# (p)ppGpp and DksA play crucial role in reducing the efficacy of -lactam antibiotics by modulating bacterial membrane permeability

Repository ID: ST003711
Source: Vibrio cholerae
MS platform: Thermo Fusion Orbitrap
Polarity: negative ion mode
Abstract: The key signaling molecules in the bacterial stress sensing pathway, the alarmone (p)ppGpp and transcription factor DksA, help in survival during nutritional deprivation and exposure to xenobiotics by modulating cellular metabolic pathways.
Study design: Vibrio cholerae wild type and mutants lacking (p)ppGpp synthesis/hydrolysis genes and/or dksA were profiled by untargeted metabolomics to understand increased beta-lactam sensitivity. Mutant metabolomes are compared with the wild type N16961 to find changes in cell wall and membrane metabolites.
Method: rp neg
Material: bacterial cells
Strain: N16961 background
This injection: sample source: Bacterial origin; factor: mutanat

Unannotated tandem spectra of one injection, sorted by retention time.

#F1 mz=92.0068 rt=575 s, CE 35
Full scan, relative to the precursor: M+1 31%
M/Z,height (%)
50.6153,79
55.4199,100
55.5597,89
68.2729,93
73.2140,83
80.1036,77
85.6547,80
86.5013,85
88.7124,79
88.9155,81

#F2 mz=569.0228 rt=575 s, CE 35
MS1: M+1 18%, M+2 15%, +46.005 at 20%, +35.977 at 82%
M/Z,height (%)
61.9879,23
216.9885,11
266.9867,11
290.9871,10
298.9924,10
314.9864,18
328.9821,12
334.9927,15
364.9826,100
378.9789,20
384.9896,76
404.9957,56
425.0012,45
445.0077,22

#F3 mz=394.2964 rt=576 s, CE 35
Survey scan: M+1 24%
M/Z,height (%)
61.9880,26
102.9485,64
121.9437,15
146.9382,100
168.9880,12
174.9557,17
190.9282,63
204.9893,14
240.9895,16
266.9869,12
268.9840,12
314.9879,19
326.1873,42
354.9797,29

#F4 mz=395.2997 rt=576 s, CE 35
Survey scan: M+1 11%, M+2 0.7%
M/Z,height (%)
61.9879,39
102.9485,86
146.9382,91
174.9562,28
190.9283,100
190.9366,17
191.9459,65
292.7768,16
311.1677,37
327.1802,20
330.9792,19
354.9799,42
355.0014,16
374.9875,16

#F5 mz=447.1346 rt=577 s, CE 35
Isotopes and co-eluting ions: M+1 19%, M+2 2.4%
M/Z,height (%)
61.9880,1
78.9587,10
96.9690,1
146.9604,1
149.0005,9
158.9246,1
174.9559,4
179.0113,1
242.9431,1
302.9866,1
311.1680,3
417.1227,1
431.1029,1
447.1339,100

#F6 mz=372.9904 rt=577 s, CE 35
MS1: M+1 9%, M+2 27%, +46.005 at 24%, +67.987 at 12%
M/Z,height (%)
154.9922,14
216.9890,44
228.9890,67
248.9953,41
266.9858,97
269.0018,44
282.9805,19
286.9920,28
292.9849,21
304.9825,28
312.9914,16
332.9778,100
332.9977,15
352.9835,22

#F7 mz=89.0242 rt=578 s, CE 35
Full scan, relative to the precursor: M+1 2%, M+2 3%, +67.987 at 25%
M/Z,height (%)
57.4205,15
64.1787,15
69.8021,15
89.0241,100

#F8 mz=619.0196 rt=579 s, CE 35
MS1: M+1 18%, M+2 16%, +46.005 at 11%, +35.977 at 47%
M/Z,height (%)
61.9879,17
266.9862,9
316.9818,10
340.9822,9
345.9850,10
364.9825,31
366.9802,8
384.9893,10
414.9793,100
428.9757,7
434.9855,60
454.9926,48
474.9976,38
495.0051,13

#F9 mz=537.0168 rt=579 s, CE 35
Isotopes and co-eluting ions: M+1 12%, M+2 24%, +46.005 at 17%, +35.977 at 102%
M/Z,height (%)
61.9881,43
68.9953,9
112.9852,15
129.9753,38
204.9896,11
316.9828,15
322.9931,15
352.9827,100
366.9798,19
372.9880,76
392.9955,51
413.0021,24
433.0074,11
436.9839,11

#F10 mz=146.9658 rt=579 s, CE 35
M/Z,height (%)
61.9881,100

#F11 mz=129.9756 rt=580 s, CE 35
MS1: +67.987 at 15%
M/Z,height (%)
61.9881,100

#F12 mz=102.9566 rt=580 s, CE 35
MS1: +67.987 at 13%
M/Z,height (%)
51.2253,92
51.6354,85
62.0615,91
63.0054,87
74.2568,94
74.5908,92
85.2819,100

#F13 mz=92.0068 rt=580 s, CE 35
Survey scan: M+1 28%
M/Z,height (%)
50.2074,100
54.6545,86
56.9677,91
60.0178,90
60.3664,91
62.6290,99
68.0156,86

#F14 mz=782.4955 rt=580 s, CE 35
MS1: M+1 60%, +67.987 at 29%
M/Z,height (%)
78.9586,3
140.0113,3
253.2171,100
254.2204,3
281.2482,37
478.2941,3
714.5073,30

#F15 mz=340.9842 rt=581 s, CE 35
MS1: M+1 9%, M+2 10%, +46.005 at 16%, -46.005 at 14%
M/Z,height (%)
61.9880,22
92.9954,22
154.9923,39
174.9985,27
183.0119,91
184.0148,18
204.9890,42
216.9893,62
236.9953,62
254.9858,100
257.0043,14
311.2734,12
320.9780,70
340.9835,20

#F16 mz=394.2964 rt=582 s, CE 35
M/Z,height (%)
61.9879,37
102.9484,83
112.9851,13
121.9433,13
130.9920,15
146.9382,75
163.1156,13
190.9281,100
215.1238,13
241.0106,12
315.0064,16
326.1875,54
354.9785,20
374.9840,21

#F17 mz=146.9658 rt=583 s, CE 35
M/Z,height (%)
61.9881,100

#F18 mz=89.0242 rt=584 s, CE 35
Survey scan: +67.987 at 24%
M/Z,height (%)
73.7902,19
89.0240,100

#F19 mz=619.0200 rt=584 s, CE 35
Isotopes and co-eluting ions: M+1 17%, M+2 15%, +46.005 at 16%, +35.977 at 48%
M/Z,height (%)
61.9879,21
255.2338,9
266.9871,9
302.9885,8
345.9847,10
364.9827,24
384.9891,7
404.9962,9
414.9795,100
434.9856,53
454.9922,43
474.9981,33
495.0046,24
515.0110,8

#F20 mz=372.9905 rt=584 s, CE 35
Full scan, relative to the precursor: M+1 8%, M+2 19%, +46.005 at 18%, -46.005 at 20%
M/Z,height (%)
199.0682,13
216.9889,24
228.9892,69
248.9955,52
266.9858,100
269.0019,34
281.8566,13
282.9807,17
286.9918,18
299.1431,14
304.9826,30
327.1721,25
332.9782,85
352.9844,21

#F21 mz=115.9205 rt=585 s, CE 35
M/Z,height (%)
53.9498,10
76.1434,9
97.3520,9
99.9254,100
108.3811,10
115.9203,72

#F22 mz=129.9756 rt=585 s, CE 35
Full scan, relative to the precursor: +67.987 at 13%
M/Z,height (%)
61.9881,100

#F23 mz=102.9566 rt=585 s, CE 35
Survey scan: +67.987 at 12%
M/Z,height (%)
57.8209,86
70.8062,94
82.7681,100
83.5672,90

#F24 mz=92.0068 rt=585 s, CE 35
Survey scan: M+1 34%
M/Z,height (%)
58.1621,90
61.5565,89
74.9749,96
80.9040,100
84.1173,94

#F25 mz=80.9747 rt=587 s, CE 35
M/Z,height (%)
50.7307,83
63.2665,93
64.8599,95
66.2507,100
70.4536,86
70.6549,92
70.7504,97
71.8806,86
74.2754,84

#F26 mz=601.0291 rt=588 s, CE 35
M/Z,height (%)
61.9880,61
125.0969,67
187.0975,66
340.9829,31
376.9820,100
390.9798,42
396.9887,92
410.9843,21
416.9958,77
431.2286,25
437.0000,80
456.9728,23
457.0078,46
476.9785,26

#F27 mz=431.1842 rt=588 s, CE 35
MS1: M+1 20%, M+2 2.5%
M/Z,height (%)
61.9879,65
130.9831,37
158.9783,100
180.9889,36
226.9654,27
266.9864,24
302.9864,27
304.9854,24
350.9860,33
355.1680,70
370.9938,27
385.1777,37
390.9782,26
431.1856,37

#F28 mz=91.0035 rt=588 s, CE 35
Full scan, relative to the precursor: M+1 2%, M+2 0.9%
M/Z,height (%)
50.2269,82
50.6047,99
58.0608,100
62.1065,84
64.6423,76
65.3447,82
68.2886,74
80.6267,80

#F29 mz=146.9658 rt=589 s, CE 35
M/Z,height (%)
61.9881,100

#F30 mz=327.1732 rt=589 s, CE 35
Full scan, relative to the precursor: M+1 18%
M/Z,height (%)
58.9586,10
61.9879,26
62.9638,19
78.9585,26
102.9484,43
146.9383,56
183.0119,12
185.0078,45
185.0161,14
191.9459,20
242.9858,42
285.2687,11
299.1411,46
327.1754,100

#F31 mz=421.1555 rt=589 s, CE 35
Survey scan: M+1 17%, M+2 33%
M/Z,height (%)
61.9879,31
70.9987,26
106.0371,25
148.9494,34
164.1249,27
253.2168,29
266.9854,41
304.9818,27
314.9870,35
316.9830,45
340.9836,32
374.2448,100
375.2474,72
390.0908,24

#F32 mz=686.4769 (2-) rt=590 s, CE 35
M/Z,height (%)
61.9880,2
140.0114,2
225.1858,3
251.2012,2
253.2171,100
254.2204,3
450.2621,3
452.9761,2
502.9731,6
522.9787,3
542.9825,2
686.4760,34

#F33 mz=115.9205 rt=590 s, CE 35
M/Z,height (%)
54.9970,9
62.9654,8
68.0478,8
76.9947,8
83.9988,8
86.9148,9
89.0185,9
99.9254,100
115.9203,86

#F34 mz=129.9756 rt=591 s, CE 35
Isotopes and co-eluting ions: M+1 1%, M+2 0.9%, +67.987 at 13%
M/Z,height (%)
61.9881,100

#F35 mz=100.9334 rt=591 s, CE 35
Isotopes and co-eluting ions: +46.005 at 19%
M/Z,height (%)
52.1292,87
57.9978,85
64.4182,94
69.8356,83
70.4297,92
74.7679,100

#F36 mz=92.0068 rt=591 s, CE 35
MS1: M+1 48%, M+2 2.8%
M/Z,height (%)
53.0299,96
63.2276,96
63.6020,62
63.8674,69
69.2417,100

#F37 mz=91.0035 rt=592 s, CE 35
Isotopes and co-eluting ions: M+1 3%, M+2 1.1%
M/Z,height (%)
56.7304,91
57.4197,90
63.4466,97
69.4256,100
84.0866,91
85.9395,96

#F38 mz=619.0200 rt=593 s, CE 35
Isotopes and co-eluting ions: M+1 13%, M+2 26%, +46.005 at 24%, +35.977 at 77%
M/Z,height (%)
61.9879,34
144.0548,16
204.9890,16
255.2328,32
364.9822,29
380.6532,14
384.9917,14
392.9763,22
414.9790,100
434.9846,80
452.9756,15
454.9911,46
474.9982,47
495.0055,17

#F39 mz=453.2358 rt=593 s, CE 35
M/Z,height (%)
57.9258,6
61.9062,6
61.9881,50
112.9852,100
152.8816,6
180.9726,21
244.1884,6
248.9603,25
256.2372,6
281.1190,7
328.9829,8
373.9998,6
381.8762,6
383.8612,6

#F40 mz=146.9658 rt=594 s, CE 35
M/Z,height (%)
61.9880,100

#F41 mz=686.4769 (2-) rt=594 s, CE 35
M/Z,height (%)
253.2170,100
254.2200,4
450.2627,4
502.9729,4
522.9766,3
686.4760,31

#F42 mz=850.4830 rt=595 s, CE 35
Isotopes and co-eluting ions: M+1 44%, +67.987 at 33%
M/Z,height (%)
78.9587,3
112.9850,4
140.0110,4
253.2170,100
254.2202,3
281.2484,40
478.2944,4
714.5075,45
782.4959,11

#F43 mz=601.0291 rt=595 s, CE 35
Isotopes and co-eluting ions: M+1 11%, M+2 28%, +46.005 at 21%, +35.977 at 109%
M/Z,height (%)
61.9879,71
149.9874,24
326.9874,26
352.9821,24
364.9823,22
376.9831,100
390.9796,32
396.9882,84
414.9789,32
416.9968,80
437.0010,68
454.9940,33
457.0056,27
477.0149,26

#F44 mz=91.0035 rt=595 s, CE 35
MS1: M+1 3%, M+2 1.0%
M/Z,height (%)
50.9464,100
62.9287,85
81.0367,82
81.9932,91

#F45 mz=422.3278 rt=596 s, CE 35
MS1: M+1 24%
M/Z,height (%)
61.9879,35
76.9512,21
92.8778,22
94.1319,24
192.9896,25
228.9892,30
248.9953,28
266.9859,49
278.9858,100
279.0016,26
298.9924,74
316.9825,60
318.9964,31
382.9746,37

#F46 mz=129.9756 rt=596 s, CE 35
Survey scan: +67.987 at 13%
M/Z,height (%)
61.9881,100

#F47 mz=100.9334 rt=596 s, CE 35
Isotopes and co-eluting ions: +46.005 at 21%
M/Z,height (%)
54.2762,98
60.4743,90
66.3776,89
68.8398,95
76.1787,100
76.9297,100
80.0151,97
84.9617,88

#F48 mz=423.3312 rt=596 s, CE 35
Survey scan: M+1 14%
M/Z,height (%)
61.9881,21
90.9806,20
146.0731,21
171.0726,21
197.9021,19
227.2013,54
266.9861,24
278.9861,100
288.0838,22
298.9922,81
316.9812,36
318.9979,32
355.1944,29
382.9749,32

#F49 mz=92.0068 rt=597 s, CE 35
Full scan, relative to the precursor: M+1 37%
M/Z,height (%)
58.4621,86
62.3426,100
74.8873,96

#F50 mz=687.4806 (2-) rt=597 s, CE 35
M/Z,height (%)
61.9881,12
225.1855,3
253.2170,100
254.2204,62
255.2329,5
281.2486,3
433.9783,5
451.2657,3
452.9783,3
502.9720,11
522.9802,6
542.9880,5
562.9889,3
687.4791,44

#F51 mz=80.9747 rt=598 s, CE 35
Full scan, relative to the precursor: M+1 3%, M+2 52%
M/Z,height (%)
53.3397,89
55.5266,100
55.5633,90
58.5782,87
63.2377,93
63.3609,94
78.7767,83
79.0487,84

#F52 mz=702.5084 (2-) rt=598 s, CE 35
M/Z,height (%)
61.9878,7
100.9332,3
112.9852,2
140.0117,2
196.0376,3
253.2171,100
254.2201,3
255.2335,11
267.2327,19
269.2484,35
466.2954,2
702.5077,39
855.4257,2
1082.0853,2

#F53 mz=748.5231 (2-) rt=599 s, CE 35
M/Z,height (%)
61.9878,7
150.0044,3
152.9952,8
171.0060,3
253.2172,48
254.2205,37
255.2343,23
256.2366,15
281.2485,49
282.2517,38
283.2659,13
284.2671,6
564.9700,3
748.5196,100

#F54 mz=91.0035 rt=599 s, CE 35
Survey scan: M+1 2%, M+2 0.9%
M/Z,height (%)
53.1436,100
54.4025,70

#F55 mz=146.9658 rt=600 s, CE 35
M/Z,height (%)
61.9881,100

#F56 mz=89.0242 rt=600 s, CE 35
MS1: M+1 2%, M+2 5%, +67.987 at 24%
M/Z,height (%)
58.8680,14
71.3753,13
89.0241,100

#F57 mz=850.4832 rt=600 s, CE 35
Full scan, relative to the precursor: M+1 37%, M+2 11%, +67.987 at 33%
M/Z,height (%)
112.9853,5
140.0112,3
253.2170,100
281.2483,40
478.2934,3
714.5069,42
782.4962,9

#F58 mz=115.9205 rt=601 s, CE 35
M/Z,height (%)
51.0830,8
77.3724,6
81.8079,6
83.6643,6
99.9254,100
104.3568,6
115.9203,67

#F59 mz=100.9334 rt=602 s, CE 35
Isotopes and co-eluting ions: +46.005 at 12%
M/Z,height (%)
51.3358,87
52.0386,84
63.5579,87
93.3776,95
98.9223,100

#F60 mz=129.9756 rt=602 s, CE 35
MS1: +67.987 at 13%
M/Z,height (%)
61.9880,100

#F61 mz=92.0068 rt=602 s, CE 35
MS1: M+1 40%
M/Z,height (%)
57.9795,95
60.8694,87
71.4923,91
75.3639,86
86.1325,100
87.3394,96

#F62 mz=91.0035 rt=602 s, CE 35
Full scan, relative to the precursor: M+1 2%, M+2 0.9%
M/Z,height (%)
52.6927,96
54.1621,92
75.5440,100
77.1100,98
80.5383,90
88.4221,95

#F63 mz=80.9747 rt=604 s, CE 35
M/Z,height (%)
56.2288,100
64.1088,77
72.0496,94
72.9866,78

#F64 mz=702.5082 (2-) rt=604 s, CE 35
M/Z,height (%)
61.9879,7
140.0113,3
173.5562,7
253.2170,100
254.2207,3
255.2327,9
267.2323,15
269.2484,35
426.9772,2
466.2942,4
476.9760,2
511.5528,2
702.5078,41
994.5370,2

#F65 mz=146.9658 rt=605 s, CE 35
M/Z,height (%)
61.9881,100

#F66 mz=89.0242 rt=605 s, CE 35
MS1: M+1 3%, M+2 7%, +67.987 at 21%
M/Z,height (%)
68.3089,14
70.0960,11
72.1822,15
76.7172,12
77.5587,13
78.8683,12
84.2499,12
89.0241,100

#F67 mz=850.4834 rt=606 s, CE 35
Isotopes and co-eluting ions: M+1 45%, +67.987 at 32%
M/Z,height (%)
78.9587,2
112.9853,3
140.0112,3
253.2170,100
281.2485,37
478.2932,3
714.5077,44
715.5098,2
782.4962,9

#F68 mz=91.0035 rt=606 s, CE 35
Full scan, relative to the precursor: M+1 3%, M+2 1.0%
M/Z,height (%)
50.4634,83
50.4886,87
60.0735,91
63.5117,90
64.0002,100
80.4343,88

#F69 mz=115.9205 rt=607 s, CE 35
M/Z,height (%)
66.0801,7
72.0449,7
98.0241,6
99.9255,100
102.0163,6
115.9204,58

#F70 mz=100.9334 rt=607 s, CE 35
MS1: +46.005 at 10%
M/Z,height (%)
51.5199,78
52.8470,89
52.9827,84
56.9393,87
59.1590,85
64.4063,88
74.5901,87
76.6687,100
80.9252,84
90.3550,86

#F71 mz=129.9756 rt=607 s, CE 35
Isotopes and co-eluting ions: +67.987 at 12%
M/Z,height (%)
61.9881,100

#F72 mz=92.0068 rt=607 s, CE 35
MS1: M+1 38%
M/Z,height (%)
60.6438,100
62.4007,87
67.3771,93

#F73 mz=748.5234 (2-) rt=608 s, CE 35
M/Z,height (%)
61.9879,5
78.9587,2
152.9954,12
171.0058,4
173.5434,3
253.2170,49
254.2203,37
255.2341,24
256.2364,13
281.2484,58
282.2517,39
283.2661,12
284.2686,9
748.5189,100

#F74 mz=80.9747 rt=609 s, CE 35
M/Z,height (%)
50.7963,87
53.3483,90
55.6138,85
57.1484,100
65.5399,91
66.0454,96
71.1600,90
74.4020,96

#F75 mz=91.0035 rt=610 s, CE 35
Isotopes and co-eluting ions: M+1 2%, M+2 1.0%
M/Z,height (%)
50.7911,91
53.6047,83
65.4080,100

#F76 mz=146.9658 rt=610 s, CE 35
M/Z,height (%)
61.9880,100

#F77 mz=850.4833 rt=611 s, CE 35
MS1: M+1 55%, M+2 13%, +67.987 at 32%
M/Z,height (%)
78.9586,3
112.9849,3
196.0381,3
253.2171,100
281.2484,40
478.2930,2
714.5074,47
782.4954,11

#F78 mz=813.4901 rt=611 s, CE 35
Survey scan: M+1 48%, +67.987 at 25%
M/Z,height (%)
61.9879,5
78.9585,7
150.0101,3
152.9952,9
253.2170,100
254.2212,3
255.2325,5
281.2482,42
293.1531,3
317.9610,3
572.0296,3
745.5018,57
746.5068,4
799.0862,3

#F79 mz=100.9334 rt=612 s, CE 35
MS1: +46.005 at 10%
M/Z,height (%)
53.2820,89
55.8580,83
59.9050,91
60.9435,100
71.1271,82
72.3681,81
76.7905,83
79.1063,97

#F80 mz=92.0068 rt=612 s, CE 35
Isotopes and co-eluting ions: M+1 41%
M/Z,height (%)
52.6076,82
53.5513,100
56.7147,99
60.4897,92
68.7442,87
75.4727,88
80.0659,93

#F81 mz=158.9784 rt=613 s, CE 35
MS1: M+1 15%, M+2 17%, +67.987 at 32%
M/Z,height (%)
53.9204,10
68.9953,23
69.0033,11
82.0147,10
94.9560,11
96.9675,10
102.9885,100
112.9851,11
117.0042,10
130.9832,94
133.9421,11

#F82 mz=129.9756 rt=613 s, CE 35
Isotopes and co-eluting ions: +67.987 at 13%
M/Z,height (%)
61.9881,100

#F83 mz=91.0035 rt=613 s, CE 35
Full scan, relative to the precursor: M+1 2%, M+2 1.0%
M/Z,height (%)
62.4176,100
63.3477,88
74.0581,94
80.1932,98

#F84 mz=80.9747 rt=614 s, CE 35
M/Z,height (%)
54.4403,92
59.9138,82
60.5279,98
64.6849,84
76.3840,100

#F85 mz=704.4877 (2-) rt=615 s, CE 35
M/Z,height (%)
59.0134,12
61.9880,4
140.0116,6
196.0376,7
253.2171,29
254.2202,11
255.2329,83
269.2120,100
269.2483,4
270.2512,4
271.2276,4
452.2779,31
540.9700,6
704.4847,84

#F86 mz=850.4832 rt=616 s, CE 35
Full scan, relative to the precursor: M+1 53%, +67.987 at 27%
M/Z,height (%)
112.9851,5
140.0113,3
196.0373,3
253.2170,100
265.1471,3
281.2483,35
478.2945,3
714.5074,41
715.5095,2
782.4966,8

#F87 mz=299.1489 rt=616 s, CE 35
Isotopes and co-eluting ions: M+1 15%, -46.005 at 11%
M/Z,height (%)
72.9071,2
114.0696,2
144.8827,2
146.9877,2
183.0118,7
184.0154,12
185.0077,49
185.0165,9
186.0154,8
187.9412,2
198.0310,5
199.0229,9
209.1903,2
299.1458,100

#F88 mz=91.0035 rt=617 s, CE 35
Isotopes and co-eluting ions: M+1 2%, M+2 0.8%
M/Z,height (%)
54.2023,95
57.1784,100
63.1503,89
68.6318,91
78.2833,93
83.6108,87

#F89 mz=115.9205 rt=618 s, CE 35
M/Z,height (%)
53.7752,8
60.0672,8
65.2254,8
65.5717,9
79.2867,8
99.9254,100
110.4962,8
115.9203,78

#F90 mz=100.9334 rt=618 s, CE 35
M/Z,height (%)
54.2232,86
79.8827,96
82.3435,91
91.5999,100

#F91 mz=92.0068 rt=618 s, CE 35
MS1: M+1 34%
M/Z,height (%)
51.4767,79
59.7887,62
63.2966,70
64.3710,100
65.0142,78
68.4375,70
